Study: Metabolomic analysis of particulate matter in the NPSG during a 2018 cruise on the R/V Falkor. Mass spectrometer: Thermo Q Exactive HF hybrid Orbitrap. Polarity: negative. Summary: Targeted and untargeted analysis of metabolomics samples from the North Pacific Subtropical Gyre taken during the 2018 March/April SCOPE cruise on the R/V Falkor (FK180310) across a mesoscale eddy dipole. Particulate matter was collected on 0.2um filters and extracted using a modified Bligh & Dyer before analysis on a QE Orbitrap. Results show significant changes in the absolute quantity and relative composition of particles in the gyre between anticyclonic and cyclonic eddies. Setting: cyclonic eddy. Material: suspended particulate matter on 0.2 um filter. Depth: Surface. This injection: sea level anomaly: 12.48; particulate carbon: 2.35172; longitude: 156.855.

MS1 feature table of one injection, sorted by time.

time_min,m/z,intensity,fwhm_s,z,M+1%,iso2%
9.81,60.978,1.6e5,36,-,-,-
9.81,156.942,9.0e4,13,-,-,-
9.83,156.000,4.4e5,32,-,-,-
9.83,115.003,4.1e5,23,-,-,-
9.83,346.872,3.5e5,46,-,-,-
9.83,61.005,1.2e5,21,-,-,-
9.83,249.098,1.1e5,23,-,-,-
9.83,134.984,7.8e4,5,-,-,-
9.84,60.870,4.1e5,9,-,-,-
9.84,124.051,1.4e5,16,-,-,-
9.84,114.019,1.4e5,10,-,-,-
9.84,275.114,7.9e4,9,-,-,-
9.84,145.013,6.8e4,6,-,-,-
9.86,135.970,2.7e5,75,-,-,-
9.86,136.076,1.0e5,7,-,-,-
9.87,71.013,2.0e5,15,-,-,-
9.87,208.950,1.0e5,11,-,-,-
9.89,163.062,3.7e5,6,-,-,-
9.89,134.035,3.2e5,4,-,-,-
9.89,61.027,2.7e5,17,-,-,-
9.89,189.077,2.4e5,11,-,-,-
9.89,99.044,2.4e5,53,-,-,-
9.89,147.067,1.6e5,6,-,-,-
9.89,94.913,1.1e5,9,-,-,-
9.90,121.051,5.0e5,5,-,-,-
9.90,130.040,4.9e5,4,-,-,-
9.90,148.051,4.7e5,4,-,-,-
9.90,92.024,4.7e5,4,-,-,-
9.90,120.056,4.7e5,4,-,-,-
9.90,159.066,4.6e5,54,-,-,-
9.90,171.067,4.4e5,4,-,-,-
9.90,118.040,4.3e5,4,-,-,-
9.90,105.045,4.2e5,5,-,-,-
9.90,82.029,3.7e5,6,-,-,-
9.90,157.051,3.6e5,4,-,-,-
9.90,150.066,3.5e5,5,-,-,-
9.90,136.051,3.2e5,4,-,-,-
9.90,123.055,3.2e5,7,-,-,-
9.90,122.035,3.0e5,4,-,-,-
9.90,82.040,2.9e5,12,-,-,-
9.90,133.051,2.7e5,6,-,-,-
9.90,65.013,2.7e5,12,-,-,-
9.90,107.024,2.5e5,5,-,-,-
9.90,65.997,2.3e5,22,-,-,-
9.90,173.082,1.7e5,8,-,-,-
9.90,162.067,1.6e5,8,-,-,-
9.90,61.010,1.6e5,9,-,-,-
9.90,95.024,1.5e5,14,-,-,-
9.90,99.019,1.3e5,12,-,-,-
9.90,157.015,8.9e4,24,-,-,-
9.90,284.268,7.3e4,4,-,-,-
9.92,185.041,3.3e5,11,-,-,-
9.93,219.087,2.1e5,41,-,-,-
9.93,245.103,8.7e4,29,-,-,-
9.93,155.071,7.9e4,8,-,-,-
9.95,168.015,3.4e5,13,-,-,-
9.95,243.033,1.4e5,9,-,-,-
9.95,217.072,9.0e4,16,-,-,-
9.95,113.060,8.3e4,13,-,-,-
9.96,127.050,2.2e5,17,-,-,-
9.96,74.024,1.5e5,17,-,-,-
9.96,117.055,7.4e4,7,-,-,-
9.98,115.075,4.1e5,218,-,-,-
9.98,115.039,1.9e5,43,-,-,-
9.98,146.064,1.8e5,9,-,-,-
9.98,128.034,1.6e5,23,-,-,-
9.98,171.102,1.0e5,31,-,-,-
9.98,80.011,9.3e4,9,-,-,-
9.99,375.119,2.2e5,14,-,-,-
9.99,333.156,1.0e5,24,-,-,-
9.99,307.140,8.6e4,11,-,-,-
10.01,289.042,2.3e5,11,-,-,-
10.01,280.104,1.1e5,10,-,-,-
10.01,193.973,9.0e4,9,-,-,-
10.01,111.044,6.9e4,13,-,-,-
10.02,61.009,1.3e5,25,-,-,-
10.02,217.108,1.0e5,28,-,-,-
10.04,60.967,4.6e5,10,-,-,-
10.04,129.055,2.8e5,73,-,-,-
10.04,363.079,1.3e5,11,-,-,-
10.04,263.114,1.1e5,16,-,-,-
10.04,249.098,8.7e4,20,-,-,-
10.05,98.966,4.4e5,11,-,-,-
10.05,219.051,1.5e5,19,-,-,-
10.05,117.091,8.5e4,7,-,-,-
10.07,83.049,1.2e5,36,-,-,-
10.07,198.956,7.9e4,5,-,-,-
10.08,352.146,2.3e5,14,-,-,-
10.08,231.087,1.9e5,52,-,-,-
10.08,97.065,1.4e5,21,-,-,-
10.10,199.170,2.7e5,90,-,-,-
10.10,168.004,7.7e4,11,-,-,-
10.11,155.071,7.6e4,8,-,-,-
10.14,227.358,1.8e5,42,-,-,-
10.16,65.013,5.5e5,7,-,-,-
10.16,66.009,4.7e5,11,-,-,-
10.16,82.040,4.0e5,8,-,-,-
10.16,107.043,3.0e5,14,-,-,-
10.16,111.055,2.9e5,14,-,-,-
10.16,108.019,2.2e5,10,-,-,-
10.16,97.040,2.1e5,6,-,-,-
10.16,111.019,1.8e5,13,-,-,-
10.16,147.067,1.8e5,15,-,-,-
10.16,187.061,1.8e5,41,-,-,-
10.16,137.035,1.8e5,14,-,-,-
10.16,135.982,1.7e5,43,-,-,-
10.16,154.947,1.1e5,38,-,-,-
10.16,117.003,8.5e4,8,-,-,-
10.16,96.008,8.3e4,8,-,-,-
10.16,256.947,7.4e4,5,-,-,-
10.17,61.027,2.3e5,8,-,-,-
10.17,203.056,1.1e5,16,-,-,-
10.19,68.013,5.6e5,6,-,-,-
10.19,110.035,2.7e5,12,-,-,-
10.19,95.024,2.5e5,8,-,-,-
10.19,133.040,1.1e5,8,-,-,-
10.19,202.073,8.9e4,15,-,-,-
10.20,129.018,5.5e5,78,-,-,-
10.20,92.024,5.1e5,12,-,-,-
10.20,148.051,4.3e5,8,-,-,-
10.20,120.056,3.9e5,9,-,-,-
10.20,121.051,3.7e5,13,-,-,-
10.20,125.035,1.6e5,14,-,-,-
10.20,116.024,1.1e5,11,-,-,-
10.20,146.071,1.1e5,12,-,-,-
10.20,135.055,9.5e4,11,-,-,-
10.20,247.083,8.8e4,10,-,-,-
10.22,60.870,4.4e5,4,-,-,-
10.22,136.051,3.8e5,13,-,-,-
10.22,134.035,2.9e5,8,-,-,-
10.22,157.051,2.9e5,7,-,-,-
10.22,149.046,1.9e5,9,-,-,-
10.22,173.009,1.8e5,18,-,-,-
10.22,93.008,1.5e5,11,-,-,-
10.22,96.911,1.5e5,13,-,-,-
10.22,114.019,1.5e5,24,-,-,-
10.22,157.015,1.1e5,28,-,-,-
10.22,245.103,9.1e4,14,-,-,-
10.22,228.089,8.1e4,6,-,-,-
10.23,173.082,1.7e5,11,-,-,-
10.23,149.994,1.4e5,70,-,-,-
10.23,249.971,1.3e5,51,-,-,-
10.23,90.009,1.1e5,10,-,-,-
10.23,100.039,8.9e4,15,-,-,-
10.25,165.019,5.4e5,23,-,-,-
10.25,121.028,2.9e5,33,-,-,-
10.25,193.973,1.2e5,14,-,-,-
10.25,136.979,1.0e5,9,-,-,-
10.28,177.077,2.0e5,39,-,-,-
10.28,221.067,1.5e5,14,-,-,-
10.28,94.913,1.4e5,15,-,-,-
10.28,198.078,1.2e5,17,-,-,-
10.28,273.135,1.2e5,24,-,-,-
10.28,110.043,9.1e4,8,-,-,-
10.29,82.029,5.0e5,4,-,-,-
10.29,65.997,3.5e5,12,-,-,-
10.29,121.040,1.5e5,14,-,-,-
10.29,97.040,1.4e5,6,-,-,-
10.29,171.138,1.1e5,43,-,-,-
10.29,89.023,1.1e5,15,-,-,-
10.29,146.035,1.0e5,11,-,-,-
10.29,198.956,9.2e4,6,-,-,-
10.29,256.947,8.4e4,5,-,-,-
10.31,129.091,1.7e5,18,-,-,-
10.31,75.008,1.7e5,111,-,-,-
10.31,233.103,1.2e5,38,-,-,-
10.31,257.103,7.8e4,13,-,-,-
10.32,227.354,1.7e5,12,-,-,-
10.32,152.970,9.6e4,17,-,-,-
10.32,237.125,9.4e4,19,-,-,-
10.34,103.039,9.0e4,14,-,-,-
10.35,214.071,5.6e5,229,-,-,-
10.35,168.004,1.0e5,14,-,-,-
10.38,217.108,1.0e5,9,-,-,-
10.38,213.073,9.6e4,14,-,-,-
10.38,217.072,8.7e4,13,-,-,-
10.38,149.046,8.0e4,10,-,-,-
10.40,171.067,3.8e5,4,-,-,-
10.40,95.979,2.9e5,100,-,-,-
10.40,74.024,2.2e5,26,-,-,-
10.40,136.076,1.1e5,20,-,-,-
10.40,141.965,8.2e4,6,-,-,-
10.41,85.028,2.5e5,74,-,-,-
10.41,277.130,2.2e5,47,-,-,-
10.43,149.962,1.1e5,36,-,-,-
10.43,94.963,7.6e4,13,-,-,-
10.44,61.027,2.7e5,20,-,-,-
10.44,60.974,1.4e5,29,-,-,-
10.44,113.060,1.1e5,23,-,-,-
10.44,156.942,8.3e4,11,-,-,-
10.46,80.011,9.4e4,24,-,-,-
10.47,173.045,5.5e5,116,-,-,-
10.47,289.130,1.5e5,59,-,-,-
10.47,256.236,8.9e4,5,-,-,-
10.47,134.985,7.9e4,9,-,-,-
10.49,87.044,2.6e5,139,-,-,-
10.49,60.974,1.5e5,10,-,-,-
10.49,198.956,1.1e5,5,-,-,-
10.50,138.066,3.1e5,9,-,-,-
10.50,65.997,3.0e5,19,-,-,-
10.50,143.107,2.2e5,53,-,-,-
10.50,227.356,1.7e5,14,-,-,-
10.50,99.019,1.4e5,12,-,-,-
10.50,96.911,1.4e5,7,-,-,-
10.50,101.035,1.2e5,73,-,-,-
10.50,94.913,1.1e5,7,-,-,-
10.52,134.960,4.0e5,115,-,-,-
10.53,114.019,1.7e5,14,-,-,-
10.55,96.976,2.3e5,71,-,-,-
10.56,171.138,1.3e5,22,-,-,-
10.56,193.973,1.3e5,16,-,-,-
10.56,94.956,9.7e4,8,-,-,-
10.56,256.947,9.6e4,13,-,-,-
10.58,192.972,4.0e5,173,-,-,-
10.58,243.124,1.4e5,52,-,-,-
10.61,346.056,2.4e5,21,-,-,-
10.61,154.947,8.6e4,11,-,-,-
10.61,203.056,7.7e4,11,-,-,-
10.62,61.009,1.6e5,38,-,-,-
10.62,221.067,1.3e5,46,-,-,-
10.62,187.097,1.3e5,83,-,-,-
10.65,60.967,2.0e5,8,-,-,-
10.65,174.940,1.5e5,64,-,-,-
10.67,171.067,3.4e5,6,-,-,-
10.67,66.009,3.2e5,15,-,-,-
10.67,123.055,3.0e5,7,-,-,-
10.67,162.067,2.3e5,9,-,-,-
10.67,93.008,1.9e5,5,-,-,-
10.67,108.019,1.7e5,5,-,-,-
10.67,198.078,1.6e5,7,-,-,-
10.67,172.062,1.5e5,11,-,-,-
10.67,333.156,8.8e4,7,-,-,-
10.67,168.004,8.5e4,15,-,-,-
10.67,257.103,6.5e4,4,-,-,-
10.69,120.056,5.2e5,5,-,-,-
10.69,105.045,4.8e5,4,-,-,-
10.69,148.051,4.8e5,6,-,-,-
10.69,92.024,4.5e5,5,-,-,-
10.69,121.051,4.4e5,9,-,-,-
10.69,136.051,4.1e5,6,-,-,-
10.69,134.035,4.0e5,5,-,-,-
10.69,65.013,3.9e5,5,-,-,-
10.69,122.035,3.8e5,6,-,-,-
10.69,118.040,3.6e5,5,-,-,-
10.69,130.040,3.6e5,5,-,-,-
10.69,163.062,3.5e5,8,-,-,-
10.69,133.051,3.3e5,7,-,-,-
10.69,186.078,3.3e5,11,-,-,-
10.69,175.061,3.2e5,24,-,-,-
10.69,150.066,2.8e5,13,-,-,-
10.69,90.009,2.6e5,6,-,-,-
10.69,111.055,2.4e5,8,-,-,-
10.69,147.067,2.4e5,7,-,-,-
10.69,124.051,2.3e5,6,-,-,-
10.69,185.082,1.9e5,31,-,-,-
10.69,121.040,1.9e5,7,-,-,-
10.69,116.024,1.7e5,8,-,-,-
10.69,97.040,1.5e5,6,-,-,-
10.69,61.005,1.5e5,24,-,-,-
10.69,149.046,1.4e5,12,-,-,-
10.69,89.013,1.4e5,4,-,-,-
10.69,96.911,1.3e5,8,-,-,-
10.69,173.082,1.2e5,14,-,-,-
10.69,96.056,1.1e5,5,-,-,-
10.69,146.035,9.5e4,14,-,-,-
10.69,134.071,9.3e4,5,-,-,-
10.69,202.073,8.4e4,4,-,-,-
10.69,117.003,7.5e4,6,-,-,-
10.70,60.957,2.0e5,11,-,-,-
10.70,203.092,1.5e5,17,-,-,-
10.73,150.959,1.7e5,91,-,-,-
10.73,147.048,1.5e5,24,-,-,-
10.73,391.021,8.7e4,10,-,-,-
10.73,190.073,6.7e4,6,-,-,-
10.76,92.959,5.9e5,4,-,-,-
10.76,140.965,5.2e5,99,-,-,-
10.76,172.957,2.6e5,21,-,-,-
10.76,125.899,1.6e5,18,-,-,-
10.78,113.060,9.5e4,11,-,-,-
10.78,284.268,9.3e4,9,-,-,-
10.79,186.025,6.1e5,13,-,-,-
10.79,102.055,4.1e5,11,-,-,-
10.79,89.023,9.9e4,26,-,-,-
10.81,125.035,1.4e5,6,-,-,-
10.81,244.017,1.1e5,15,-,-,-
10.82,128.034,4.0e5,14,-,-,-
10.82,194.996,3.2e5,12,-,-,-
10.82,61.027,2.4e5,12,-,-,-
10.84,60.870,5.3e5,15,-,-,-
10.84,157.000,1.4e5,15,-,-,-
10.84,94.913,1.2e5,8,-,-,-
10.84,61.037,1.1e5,6,-,-,-
10.84,171.102,9.8e4,7,-,-,-
10.85,83.049,1.0e5,22,-,-,-
10.87,256.947,6.9e4,6,-,-,-
10.88,256.236,9.2e4,5,-,-,-
10.90,273.135,1.1e5,23,-,-,-
10.91,161.045,6.1e5,96,-,-,-
10.91,121.051,4.6e5,8,-,-,-
10.91,171.067,4.1e5,7,-,-,-
10.91,61.005,1.3e5,5,-,-,-
10.91,149.962,1.1e5,29,-,-,-
10.93,60.870,4.8e5,5,-,-,-
10.93,105.045,4.1e5,5,-,-,-
10.93,148.051,4.0e5,5,-,-,-
10.93,60.973,1.4e5,8,-,-,-
10.93,116.024,1.4e5,5,-,-,-
10.94,130.040,3.7e5,8,-,-,-
10.94,68.013,3.6e5,7,-,-,-
10.94,134.035,3.6e5,7,-,-,-
10.94,118.040,3.2e5,9,-,-,-
10.94,157.051,3.1e5,8,-,-,-
10.94,136.051,3.1e5,5,-,-,-
10.94,138.066,1.8e5,15,-,-,-
10.94,66.009,1.7e5,9,-,-,-
10.94,198.078,1.5e5,12,-,-,-
10.94,99.019,1.1e5,22,-,-,-
10.94,137.035,1.1e5,18,-,-,-
10.94,121.040,9.7e4,13,-,-,-
10.94,164.046,9.7e4,5,-,-,-
10.94,134.071,9.6e4,5,-,-,-
10.96,60.967,4.0e5,12,-,-,-
10.96,133.051,2.6e5,13,-,-,-
10.96,162.066,1.9e5,5,-,-,-
10.96,149.046,1.5e5,7,-,-,-
10.96,96.056,1.1e5,6,-,-,-
10.97,189.040,2.0e5,90,-,-,-
10.97,103.039,9.0e4,7,-,-,-
10.97,80.011,9.0e4,9,-,-,-
10.99,352.146,2.7e5,12,-,-,-
10.99,375.119,2.1e5,14,-,-,-
10.99,103.998,1.5e5,33,-,-,-
11.00,61.027,2.1e5,11,-,-,-
11.00,101.023,1.4e5,14,-,-,-
11.00,231.088,9.0e4,14,-,-,-
11.00,134.984,7.8e4,6,-,-,-
11.02,60.870,4.3e5,8,-,-,-
11.02,101.060,2.2e5,30,-,-,-
11.02,208.950,1.0e5,6,-,-,-
11.02,136.979,1.0e5,28,-,-,-
11.03,191.056,4.2e5,65,-,-,-
11.03,157.123,2.4e5,212,-,-,-
11.05,60.957,2.6e5,61,-,-,-
11.05,560.877,9.5e4,4,-,-,-
11.08,168.004,6.9e4,7,-,-,-
11.09,172.010,3.1e5,12,-,-,-
11.09,61.027,2.3e5,9,-,-,-
11.09,227.357,1.8e5,14,-,-,-
11.09,213.149,1.8e5,127,-,-,-
11.09,233.103,1.4e5,4,-,-,-
11.09,84.008,1.3e5,52,-,-,-
11.11,131.034,4.2e5,42,-,-,-
11.11,156.942,1.3e5,21,-,-,-
11.12,61.009,1.6e5,38,-,-,-
11.12,88.039,1.4e5,24,-,-,-
11.12,117.003,9.9e4,14,-,-,-
11.12,243.124,9.3e4,8,-,-,-
11.12,213.073,9.0e4,10,-,-,-
11.14,124.051,2.1e5,12,-,-,-
11.14,61.036,1.8e5,19,-,-,-
11.14,90.009,1.4e5,7,-,-,-
11.14,60.977,1.1e5,16,-,-,-
11.14,80.011,8.9e4,18,-,-,-
11.15,157.051,2.5e5,5,-,-,-
11.15,249.970,1.9e5,42,-,-,-
11.15,111.019,1.2e5,6,-,-,-
11.15,74.024,1.2e5,6,-,-,-
11.15,114.019,1.1e5,17,-,-,-
11.15,93.008,1.1e5,12,-,-,-
11.17,101.034,1.1e5,24,-,-,-
11.17,94.963,8.8e4,18,-,-,-
11.17,121.040,8.8e4,6,-,-,-
11.17,237.124,8.3e4,10,-,-,-
11.18,60.967,5.4e5,7,-,-,-
11.18,60.870,4.4e5,10,-,-,-
11.18,61.027,2.3e5,15,-,-,-
11.18,108.019,1.9e5,7,-,-,-
11.20,61.017,3.8e5,5,-,-,-
11.20,259.119,1.8e5,73,-,-,-
11.20,60.974,1.5e5,17,-,-,-
11.20,89.023,1.3e5,15,-,-,-
11.20,173.082,9.2e4,15,-,-,-
11.21,136.979,1.1e5,11,-,-,-
11.24,103.998,1.0e5,18,-,-,-
11.24,217.108,9.1e4,6,-,-,-
11.26,196.025,1.6e5,95,-,-,-
11.26,136.076,1.1e5,19,-,-,-
11.27,61.010,1.5e5,12,-,-,-
11.27,187.097,1.2e5,14,-,-,-
11.27,198.956,1.1e5,32,-,-,-
11.29,64.000,1.1e5,10,-,-,-
11.30,186.078,2.0e5,22,-,-,-
11.30,60.974,1.5e5,13,-,-,-
11.30,125.035,1.5e5,10,-,-,-
11.30,111.019,1.1e5,10,-,-,-
11.30,93.008,1.1e5,8,-,-,-
11.30,134.986,9.8e4,10,-,-,-
11.30,273.135,8.6e4,10,-,-,-
11.30,245.103,7.7e4,14,-,-,-
11.32,157.000,1.2e5,22,-,-,-
